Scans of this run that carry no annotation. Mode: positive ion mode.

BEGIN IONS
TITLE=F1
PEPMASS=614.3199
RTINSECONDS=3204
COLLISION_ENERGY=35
308.0396 39
348.3332 54
364.3342 56
437.2659 257
438.3701 69
449.2964 279
467.2617 999
569.3907 152
570.4764 46
577.4523 61
595.4002 175
596.3925 157
END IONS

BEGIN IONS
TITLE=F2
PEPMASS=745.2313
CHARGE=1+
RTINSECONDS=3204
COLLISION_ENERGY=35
271.0256 999
433.0839 382
583.1409 122
727.4374 42
END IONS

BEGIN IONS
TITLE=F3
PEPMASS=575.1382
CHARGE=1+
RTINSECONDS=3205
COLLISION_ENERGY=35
219.1144 228
227.0786 136
271.2588 229
287.2379 130
308.2975 176
315.1788 133
326.9515 162
395.4299 216
403.3589 159
413.3229 163
456.5150 180
461.2903 175
486.4908 138
514.4732 205
529.1718 154
531.2862 265
538.6440 180
539.3873 165
556.3348 608
557.3124 999
559.9035 176
565.6873 367
END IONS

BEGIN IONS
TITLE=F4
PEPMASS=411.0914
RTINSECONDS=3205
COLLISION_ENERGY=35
145.0038 60
162.9942 999
180.9926 62
307.1953 128
392.3645 38
393.2815 135
END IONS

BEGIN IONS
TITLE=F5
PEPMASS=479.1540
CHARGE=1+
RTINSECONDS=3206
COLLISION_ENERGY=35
231.2307 306
232.2386 269
315.2684 494
317.2812 77
318.1081 97
327.2953 72
331.3034 297
348.2246 114
377.1182 94
406.8025 80
434.3114 74
436.3858 258
437.4656 75
443.7639 100
444.3973 121
449.1806 113
450.2318 210
452.3905 293
461.2313 185
462.3543 999
463.3242 188
471.2337 105
END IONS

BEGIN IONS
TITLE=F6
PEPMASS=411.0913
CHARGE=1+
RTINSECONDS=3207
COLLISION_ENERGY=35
144.9951 74
162.9601 999
181.0696 50
307.1520 132
392.2986 33
393.1967 172
END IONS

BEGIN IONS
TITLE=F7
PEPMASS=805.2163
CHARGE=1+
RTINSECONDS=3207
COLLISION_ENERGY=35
271.0524 893
272.1184 444
433.2333 87
434.2292 47
475.3071 34
476.1955 44
501.1082 35
519.1158 999
520.1472 727
557.2869 79
558.4059 54
720.3621 30
774.4114 31
787.2670 37
788.2444 44
END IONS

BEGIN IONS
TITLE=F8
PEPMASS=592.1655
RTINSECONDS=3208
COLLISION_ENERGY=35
219.1585 164
271.1790 90
301.1058 116
411.0935 665
415.3717 106
429.2377 171
447.2404 87
451.3039 89
480.5040 89
482.8029 88
506.1719 126
525.0923 87
531.5151 97
546.5205 104
547.4792 244
556.4778 93
559.1284 136
560.1651 240
561.5050 130
563.4048 106
573.3450 549
574.3870 999
END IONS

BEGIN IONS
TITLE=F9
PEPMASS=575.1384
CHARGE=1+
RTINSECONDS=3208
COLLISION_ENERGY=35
211.1074 40
219.1119 35
247.1948 83
395.2293 42
407.0607 51
411.3868 37
413.0603 63
414.1257 999
438.2420 45
443.1847 42
481.4206 41
485.5627 46
530.3254 32
532.3422 36
539.7635 49
544.1580 84
545.9319 33
556.5841 87
557.5008 129
558.2961 230
559.7150 33
566.7504 44
END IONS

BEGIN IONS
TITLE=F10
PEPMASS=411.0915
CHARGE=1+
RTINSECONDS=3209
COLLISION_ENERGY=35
144.9928 55
162.9734 999
181.0527 39
307.0785 123
393.2324 140
END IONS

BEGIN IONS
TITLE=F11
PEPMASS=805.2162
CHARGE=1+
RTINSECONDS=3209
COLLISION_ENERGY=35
271.1089 818
272.0823 178
433.1946 85
434.1585 36
475.1758 38
519.1611 999
520.2190 430
557.2270 99
558.2326 46
787.3050 43
END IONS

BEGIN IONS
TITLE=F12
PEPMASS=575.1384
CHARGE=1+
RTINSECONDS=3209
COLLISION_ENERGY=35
247.1301 96
277.3125 44
303.1061 34
312.2926 31
326.1920 54
395.1942 72
396.2732 35
399.3025 32
407.8904 33
413.9656 999
515.1495 36
531.3665 99
544.3032 46
547.0647 41
557.2512 236
558.3596 132
566.6982 43
END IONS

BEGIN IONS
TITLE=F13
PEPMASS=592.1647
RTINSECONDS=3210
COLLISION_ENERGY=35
180.8065 85
309.1776 100
346.9692 114
406.1995 107
411.1255 508
415.4329 246
416.1956 85
435.2930 89
463.2861 87
487.6641 78
505.2825 82
510.3364 81
528.7643 84
545.4440 76
546.4083 268
547.4724 444
555.3157 142
559.2842 104
560.2374 240
573.3972 999
574.3082 558
575.5173 136
END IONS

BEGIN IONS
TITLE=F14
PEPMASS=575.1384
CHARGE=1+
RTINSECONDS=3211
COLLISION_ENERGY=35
211.1340 108
229.1645 35
247.0879 70
271.0255 38
327.2204 43
329.2015 31
333.2966 116
339.0948 54
395.3989 72
413.4484 150
414.1902 999
441.6855 43
450.2501 41
452.5345 33
469.2055 31
509.3134 34
532.4080 52
539.2636 31
540.6628 32
550.9943 41
557.2476 270
558.4669 145
END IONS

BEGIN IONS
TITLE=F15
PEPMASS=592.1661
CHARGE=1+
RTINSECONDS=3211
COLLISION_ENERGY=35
271.1044 160
411.1021 859
415.3516 361
420.4818 127
427.4756 177
441.1072 125
452.3718 110
459.8218 168
497.2133 136
504.4296 116
526.2518 127
546.4738 110
547.2303 287
554.0101 156
556.5400 124
558.2171 174
559.5544 130
560.3264 201
573.3623 999
574.3729 797
575.2855 213
576.5316 117
END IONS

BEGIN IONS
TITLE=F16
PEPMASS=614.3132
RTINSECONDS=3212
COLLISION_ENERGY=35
308.1569 71
348.4109 31
364.2747 32
365.4249 40
437.3036 67
438.3560 41
449.1964 233
467.3875 999
539.2394 62
569.3984 140
570.3802 75
595.4221 228
596.4263 188
END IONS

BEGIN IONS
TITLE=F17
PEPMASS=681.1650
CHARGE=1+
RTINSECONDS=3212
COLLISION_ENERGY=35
286.1025 107
287.0566 38
301.1290 999
302.1347 326
463.1881 76
505.2637 44
506.3427 32
549.2078 486
550.2824 210
595.0980 48
596.1566 43
663.4009 34
664.2811 36
END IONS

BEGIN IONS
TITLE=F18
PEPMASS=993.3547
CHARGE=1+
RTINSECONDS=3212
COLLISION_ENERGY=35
432.9193 50
519.1421 999
559.3269 43
707.2990 33
744.6531 57
745.3898 136
864.1179 46
901.0782 40
960.6239 46
974.0198 151
974.8491 48
975.4546 100
END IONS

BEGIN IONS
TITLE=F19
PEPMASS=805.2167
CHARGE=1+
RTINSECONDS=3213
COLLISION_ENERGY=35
271.0786 801
433.0983 98
519.1619 999
557.2925 65
787.2760 37
END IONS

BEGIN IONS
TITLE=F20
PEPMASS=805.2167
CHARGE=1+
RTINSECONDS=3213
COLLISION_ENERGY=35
271.0924 932
272.0773 220
433.1240 84
475.1895 34
519.1353 999
520.1508 465
521.1887 115
558.3211 35
559.3316 82
721.2992 32
789.3613 38
END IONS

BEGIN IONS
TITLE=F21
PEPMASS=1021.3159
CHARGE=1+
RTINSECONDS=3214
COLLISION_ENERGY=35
347.2632 45
449.0659 56
475.3648 51
519.1228 412
709.5757 75
716.4968 77
727.4203 209
751.6795 44
773.2375 208
778.1368 143
790.1094 132
845.6198 49
858.2782 47
890.1097 497
939.2783 198
957.2136 117
968.4340 53
975.2222 999
984.6904 80
1002.5236 190
1007.0029 86
1008.9934 91
END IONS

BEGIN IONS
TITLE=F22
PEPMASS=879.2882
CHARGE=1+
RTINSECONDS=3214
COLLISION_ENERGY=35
271.1059 514
343.2209 31
433.1917 98
475.0660 43
519.1582 999
520.0662 31
613.2730 101
631.3306 125
816.7875 40
861.1354 578
END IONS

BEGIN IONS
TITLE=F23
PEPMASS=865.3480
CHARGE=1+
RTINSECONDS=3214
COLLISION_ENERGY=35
271.1272 999
313.0290 35
349.1628 58
361.2706 43
379.1269 41
415.2676 95
433.1656 599
519.1757 66
685.2717 40
703.3502 201
778.9257 31
820.3055 36
822.3676 35
834.7742 33
839.7809 47
846.4357 134
847.4118 148
END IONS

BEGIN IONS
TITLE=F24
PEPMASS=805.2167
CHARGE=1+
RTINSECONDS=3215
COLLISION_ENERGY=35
271.0492 813
433.1639 89
475.2068 37
519.1338 999
557.2553 67
END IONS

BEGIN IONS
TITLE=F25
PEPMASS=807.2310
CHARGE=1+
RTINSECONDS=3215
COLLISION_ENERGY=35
271.0885 901
272.1431 113
433.1157 105
475.1465 34
501.1473 34
519.1234 999
520.1396 259
521.1891 39
559.2573 58
720.9796 31
END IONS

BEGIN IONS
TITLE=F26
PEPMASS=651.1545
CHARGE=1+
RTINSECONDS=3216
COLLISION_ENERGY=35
271.1098 999
272.1166 136
433.1552 40
475.1810 30
519.1891 581
520.1234 138
565.1335 48
END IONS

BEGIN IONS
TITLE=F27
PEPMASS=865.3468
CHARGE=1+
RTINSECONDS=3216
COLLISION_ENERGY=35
271.1685 999
313.2101 47
397.1671 39
433.1942 706
519.2036 190
649.4561 36
685.2661 105
703.4442 225
779.0211 66
797.8537 35
820.3179 44
829.2566 54
847.3824 199
END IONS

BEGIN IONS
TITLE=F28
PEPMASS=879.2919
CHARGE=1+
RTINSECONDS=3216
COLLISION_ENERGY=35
271.0530 690
433.3154 65
519.1777 999
519.9386 31
549.1782 74
613.3577 106
631.4695 112
793.1890 44
843.2988 38
860.1796 132
861.1776 745
END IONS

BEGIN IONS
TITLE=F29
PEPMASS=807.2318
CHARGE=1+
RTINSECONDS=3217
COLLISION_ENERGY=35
271.0648 882
272.0825 71
433.0816 116
475.2012 38
519.1240 999
520.1707 122
559.2137 53
721.1780 32
END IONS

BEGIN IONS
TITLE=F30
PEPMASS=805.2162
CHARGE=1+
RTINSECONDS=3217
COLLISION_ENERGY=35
271.0136 808
433.1754 80
475.2232 39
519.1527 999
557.1390 49
END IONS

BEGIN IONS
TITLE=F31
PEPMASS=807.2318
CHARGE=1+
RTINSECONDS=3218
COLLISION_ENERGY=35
271.0945 781
272.0987 55
433.0868 98
475.1589 39
519.1841 999
520.1932 107
559.2762 56
END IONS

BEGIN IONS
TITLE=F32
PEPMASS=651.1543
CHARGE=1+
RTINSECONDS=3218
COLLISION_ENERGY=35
271.0990 999
272.1006 132
433.1227 45
475.1740 39
519.1439 619
520.1247 128
565.1285 55
END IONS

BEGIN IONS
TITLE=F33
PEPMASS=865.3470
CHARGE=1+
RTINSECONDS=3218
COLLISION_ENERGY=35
271.1678 999
313.0793 31
349.3328 41
367.0829 31
379.0761 30
397.4106 35
415.2679 61
433.1136 712
437.1690 33
491.2969 39
519.2980 158
581.2986 50
685.5069 75
703.2484 268
779.2429 31
829.2419 41
846.2867 56
847.3585 72
END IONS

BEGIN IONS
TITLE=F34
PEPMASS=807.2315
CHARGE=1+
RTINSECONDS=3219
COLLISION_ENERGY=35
271.1158 777
272.1824 35
433.1122 91
475.2340 31
519.1746 999
520.1895 81
559.2666 70
END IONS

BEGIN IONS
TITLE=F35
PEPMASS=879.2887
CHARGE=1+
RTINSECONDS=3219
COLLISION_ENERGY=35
271.1484 707
301.0439 43
379.2919 32
433.1789 85
519.1525 999
520.4250 48
533.5728 44
549.2382 64
555.1411 34
595.4478 36
613.3875 99
631.3763 77
835.5977 33
846.7258 66
860.5004 136
861.2412 781
END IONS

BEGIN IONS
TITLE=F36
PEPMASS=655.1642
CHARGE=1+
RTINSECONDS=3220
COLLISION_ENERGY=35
207.0698 702
271.0413 155
272.0867 134
273.0670 95
274.2300 75
287.0729 710
329.0903 171
351.1143 64
369.0756 999
395.2985 50
431.0134 36
449.1424 80
479.2902 412
520.1617 51
521.1611 64
522.1347 193
523.1284 36
611.3671 49
636.4692 92
637.3444 214
END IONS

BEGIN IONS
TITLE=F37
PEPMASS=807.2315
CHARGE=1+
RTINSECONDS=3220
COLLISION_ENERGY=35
271.0760 702
272.0789 483
433.1674 59
434.2238 65
476.2172 42
519.1917 563
520.1752 999
521.1776 68
559.2475 34
560.3251 83
722.0496 48
790.2668 36
END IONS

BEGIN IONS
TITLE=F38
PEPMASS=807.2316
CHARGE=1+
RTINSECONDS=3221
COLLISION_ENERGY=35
271.0894 749
272.1458 45
433.1098 78
475.1481 32
501.1921 31
519.1268 999
520.2034 91
559.2425 60
END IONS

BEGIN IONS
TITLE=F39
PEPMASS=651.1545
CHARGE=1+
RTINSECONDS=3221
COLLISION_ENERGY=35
271.1017 999
433.0814 44
475.0854 33
519.2656 602
565.1957 53
END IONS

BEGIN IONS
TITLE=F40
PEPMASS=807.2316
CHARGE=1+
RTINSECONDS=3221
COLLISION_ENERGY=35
271.0973 671
272.0813 472
433.1188 62
434.2025 67
519.1917 579
520.1702 999
521.1737 61
560.2919 87
722.2266 36
790.2648 36
END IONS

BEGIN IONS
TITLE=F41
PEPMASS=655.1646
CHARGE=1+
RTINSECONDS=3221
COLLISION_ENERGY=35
207.0740 839
271.1075 161
272.0917 121
273.1052 126
274.1723 85
287.1526 945
329.1083 206
350.9288 53
369.1417 999
395.2801 57
431.2806 37
449.2386 68
479.2935 359
491.3727 32
517.2925 36
520.1094 51
521.2287 67
522.2478 128
568.2495 36
611.3542 39
636.3904 80
637.2435 153
END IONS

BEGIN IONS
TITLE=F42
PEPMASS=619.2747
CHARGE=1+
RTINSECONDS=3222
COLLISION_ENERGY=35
271.0647 136
273.0834 52
299.2709 42
315.1680 98
329.2377 176
471.3818 35
487.2249 83
586.3306 37
600.6740 147
601.2911 999
END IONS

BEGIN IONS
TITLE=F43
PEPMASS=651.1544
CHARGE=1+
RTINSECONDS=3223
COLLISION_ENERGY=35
271.0870 999
433.1407 57
519.1356 582
565.1345 40
END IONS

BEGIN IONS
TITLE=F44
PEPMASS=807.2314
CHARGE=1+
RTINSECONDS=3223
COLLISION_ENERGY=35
271.0707 757
272.1128 457
433.1452 69
434.1029 82
476.2992 36
519.2069 617
520.1562 999
521.2698 46
560.2665 84
790.2437 42
END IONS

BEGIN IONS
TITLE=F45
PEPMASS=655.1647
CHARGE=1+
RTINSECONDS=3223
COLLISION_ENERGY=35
207.1152 838
271.1284 93
272.1404 161
273.1954 87
287.0988 999
329.1480 208
351.2114 32
369.0908 918
395.2628 76
431.0233 40
449.1988 84
479.3572 282
520.3093 42
521.2291 59
522.1110 113
636.2975 73
637.2187 217
END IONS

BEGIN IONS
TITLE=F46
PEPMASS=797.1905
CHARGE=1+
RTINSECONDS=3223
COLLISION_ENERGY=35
271.0404 711
433.2087 73
475.2441 35
501.0879 32
519.1230 999
549.2048 66
651.1357 52
778.4640 42
779.3680 31
END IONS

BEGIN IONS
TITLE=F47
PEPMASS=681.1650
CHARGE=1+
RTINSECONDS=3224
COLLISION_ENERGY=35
258.1756 34
286.0175 74
301.1251 999
433.1757 35
462.9933 42
505.1978 52
549.2064 479
595.1288 102
648.5711 48
662.5385 37
END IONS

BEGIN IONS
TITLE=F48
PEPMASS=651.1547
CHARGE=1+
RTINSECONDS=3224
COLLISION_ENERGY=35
271.0855 999
433.1661 59
475.2576 34
519.1157 584
565.2114 52
END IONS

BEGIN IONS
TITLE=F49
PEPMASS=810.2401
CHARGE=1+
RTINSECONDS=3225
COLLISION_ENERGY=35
271.0758 797
272.0774 541
273.0880 343
274.1547 46
433.1414 59
434.1463 81
435.0862 100
519.1728 413
520.1747 670
521.1620 999
522.1474 260
559.2886 45
560.1882 57
561.2570 96
723.2818 31
791.3039 50
END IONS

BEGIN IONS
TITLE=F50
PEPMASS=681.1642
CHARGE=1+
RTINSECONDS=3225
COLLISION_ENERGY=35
286.1134 95
301.1964 999
463.1843 60
549.2659 562
595.3008 81
662.4958 51
663.4428 33
END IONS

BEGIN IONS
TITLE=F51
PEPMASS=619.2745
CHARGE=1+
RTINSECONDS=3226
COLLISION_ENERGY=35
271.0878 128
299.1418 35
315.2055 61
329.2532 150
471.5014 32
487.1214 81
583.3475 34
601.1941 999
END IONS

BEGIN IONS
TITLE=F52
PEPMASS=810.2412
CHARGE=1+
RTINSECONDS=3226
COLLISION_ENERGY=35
271.0948 700
272.0855 530
273.0723 304
433.0864 52
434.1100 61
435.1183 92
477.2065 37
519.1456 361
520.1605 598
521.1570 999
522.2803 201
560.3067 56
561.2376 88
723.2651 42
791.2206 45
END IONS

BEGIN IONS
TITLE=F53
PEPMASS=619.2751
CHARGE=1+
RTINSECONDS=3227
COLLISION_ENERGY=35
271.2091 178
273.1678 37
315.2131 73
329.2403 173
471.3225 70
487.1609 85
583.4086 42
600.4061 143
601.3024 999
END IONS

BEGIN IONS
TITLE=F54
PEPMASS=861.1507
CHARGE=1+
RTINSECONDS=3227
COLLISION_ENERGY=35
271.1920 159
313.2475 128
343.1158 214
427.0432 150
469.1848 120
487.0619 306
498.1472 491
505.1984 143
528.8798 258
540.3529 112
572.3105 235
573.1641 279
582.3270 112
594.2522 225
655.1095 168
668.4157 126
756.2305 140
774.1492 636
775.2640 999
817.1680 393
842.2167 477
843.2092 978
END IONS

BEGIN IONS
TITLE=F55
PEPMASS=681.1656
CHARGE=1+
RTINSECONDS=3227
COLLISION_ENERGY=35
286.0146 84
301.1854 999
463.1931 90
505.1912 38
549.1961 637
595.0852 65
663.5324 77
END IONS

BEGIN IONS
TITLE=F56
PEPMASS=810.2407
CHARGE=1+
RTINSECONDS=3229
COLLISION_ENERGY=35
271.1006 739
272.0569 539
273.0961 332
274.2143 36
433.1102 56
434.1071 55
435.2219 63
476.2977 35
519.1627 383
520.1909 645
521.1544 999
522.1783 197
560.2259 72
561.2501 67
723.2524 31
791.2864 49
END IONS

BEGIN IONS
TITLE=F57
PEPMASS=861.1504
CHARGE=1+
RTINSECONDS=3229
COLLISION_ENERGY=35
312.8950 150
343.0680 130
384.0928 149
450.2259 130
468.9937 156
486.2171 193
487.0806 153
498.0790 549
529.1753 142
572.0833 161
573.0834 183
594.1689 162
655.2802 163
667.9084 134
728.0724 124
756.0690 145
774.2343 959
775.2648 999
816.2327 173
817.1978 272
842.1945 557
843.2482 935
END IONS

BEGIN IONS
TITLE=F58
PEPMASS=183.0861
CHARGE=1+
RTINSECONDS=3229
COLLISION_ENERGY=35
68.9992 38
99.0225 31
111.0402 37
129.0218 108
141.9281 154
146.9466 631
164.9924 999
END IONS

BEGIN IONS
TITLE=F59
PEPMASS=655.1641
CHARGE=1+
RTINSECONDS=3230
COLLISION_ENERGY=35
207.0583 774
208.2059 70
272.1355 31
273.0189 33
287.1056 758
288.0531 114
310.1528 32
329.1057 201
351.1435 66
369.1533 999
370.2877 58
395.2667 58
431.1340 44
449.2585 85
479.4133 204
480.3652 54
493.1669 32
517.3078 37
611.4350 33
637.2888 199
638.3564 121
641.8879 33
END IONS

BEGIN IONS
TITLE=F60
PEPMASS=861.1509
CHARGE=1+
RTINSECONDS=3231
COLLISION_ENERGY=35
450.0595 119
469.1190 132
486.2147 300
487.1915 260
498.0767 475
504.1911 147
505.1154 239
528.3460 168
529.1991 277
571.9772 245
572.9851 264
582.1462 198
590.8819 139
655.1969 168
668.2662 154
757.2894 130
774.2355 962
775.2703 999
816.2318 245
817.0960 194
842.3737 814
843.2008 623
END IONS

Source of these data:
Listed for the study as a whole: Petroselinum crispum, blank sample
Mass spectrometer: LTQ-FT (Thermo Fisher Scientific)
Run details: cultivar: Paramount; organism: Petroselinum crispum; treatment: cultivation shelf grown
Data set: LC-MS analysis of parsley
